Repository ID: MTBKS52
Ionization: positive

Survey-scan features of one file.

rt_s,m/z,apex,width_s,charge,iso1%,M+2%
1055,641.564,1.5e1,8,-,-,-
1055,657.607,1.4e1,4,-,-,-
1055,663.455,1.1e1,6,-,-,-
1056,610.636,3.8e1,7,-,-,-
1056,635.622,3.3e1,6,-,-,-
1056,619.604,2.2e1,3,-,-,-
1056,526.543,2.0e1,2,-,-,-
1056,691.680,1.7e1,3,-,-,-
1056,145.986,3.4e1,7,-,-,-
1056,601.532,2.1e1,4,-,-,-
1056,555.587,1.1e1,5,-,-,-
1056,531.478,7.4e0,4,-,-,-
1057,797.679,1.8e1,4,-,-,-
1057,147.989,1.5e1,7,-,-,-
1057,511.505,1.4e1,5,-,-,-
1057,574.537,2.5e1,11,-,-,-
1057,605.900,2.2e1,7,-,-,-
1057,537.921,1.5e1,4,-,-,-
1058,650.653,3.4e1,3,-,-,-
1058,540.552,2.7e1,4,-,-,-
1058,902.738,2.5e1,5,-,-,-
1058,802.806,2.2e1,5,-,-,-
1058,443.345,1.9e1,4,-,-,-
1058,673.884,1.9e1,5,-,-,-
1058,530.843,1.6e1,6,-,-,-
1058,102.095,1.5e1,3,-,-,-
1058,569.843,1.0e1,5,-,-,-
1058,273.170,3.1e1,5,-,-,-
1058,553.558,2.7e1,4,-,-,-
1058,589.553,2.7e1,5,-,-,-
1058,708.704,2.3e1,3,-,-,-
1058,600.538,1.9e1,5,-,-,-
1059,582.595,3.0e1,5,-,-,-
1059,690.687,2.9e1,6,-,-,-
1059,770.861,2.6e1,6,-,-,-
1059,647.637,2.4e1,4,-,-,-
1059,670.624,2.2e1,9,-,-,-
1059,577.551,2.1e1,4,-,-,-
1059,818.748,1.1e1,6,-,-,-
1059,566.901,3.8e1,6,-,-,-
1059,574.527,2.7e1,4,-,-,-
1059,641.586,2.3e1,4,-,-,-
1059,520.497,1.9e1,4,-,-,-
1060,686.669,3.5e1,6,-,-,-
1060,469.923,3.1e1,9,-,-,-
1060,413.277,2.7e1,5,-,-,-
1060,635.640,2.3e1,6,-,-,-
1060,558.510,1.5e1,8,-,-,-
1060,945.826,9.1e0,6,-,-,-
1060,173.081,9.1e0,4,-,-,-
1060,688.656,3.6e1,3,-,-,-
1060,621.601,3.2e1,5,-,-,-
1060,579.572,2.7e1,5,-,-,-
1060,462.847,1.4e1,5,-,-,-
1060,722.713,1.0e1,4,-,-,-
1060,294.947,9.1e0,3,-,-,-
1061,631.595,2.8e1,4,-,-,-
1061,102.091,1.4e1,7,-,-,-
1061,609.618,3.7e1,4,-,-,-
1061,609.458,3.5e1,6,-,-,-
1061,581.574,2.9e1,5,-,-,-
1061,684.650,1.9e1,6,-,-,-
1061,365.893,1.2e1,5,-,-,-
1061,755.699,8.1e0,5,-,-,-
1062,561.521,2.7e1,8,-,-,-
1062,537.506,2.2e1,3,-,-,-
1062,197.983,1.2e1,6,-,-,-
1062,674.666,3.1e1,4,-,-,-
1062,326.880,2.1e1,5,-,-,-
1062,575.548,1.8e1,3,-,-,-
1063,650.652,3.7e1,3,-,-,-
1063,129.991,2.7e1,14,-,-,-
1063,746.606,1.0e1,4,-,-,-
1063,217.110,2.7e1,7,-,-,-
1064,607.580,3.9e1,6,-,-,-
1064,624.635,3.8e1,3,-,-,-
1064,538.534,3.7e1,9,-,-,-
1064,588.545,3.6e1,26,-,-,-
1064,581.585,3.6e1,5,-,-,-
1064,551.532,2.9e1,5,-,-,-
1064,704.691,2.6e1,3,-,-,-
1064,531.459,1.9e1,5,-,-,-
1064,792.699,1.4e1,3,-,-,-
1064,638.653,3.5e1,8,-,-,-
1064,563.532,3.3e1,9,-,-,-
1064,525.522,1.9e1,4,-,-,-
1064,649.548,1.5e1,4,-,-,-
1064,136.026,9.1e0,4,-,-,-
1065,630.589,3.8e1,6,-,-,-
1065,552.557,3.7e1,4,-,-,-
1065,567.568,3.4e1,5,-,-,-
1065,554.567,3.4e1,6,-,-,-
1065,902.731,2.1e1,5,-,-,-
1065,583.596,1.6e1,5,-,-,-
1065,229.144,1.2e1,4,-,-,-
1065,524.525,3.0e1,11,-,-,-
1065,569.590,1.4e1,3,-,-,-
1066,554.560,3.9e1,4,-,-,-
1066,628.567,2.5e1,6,-,-,-
1066,124.084,9.4e0,5,-,-,-
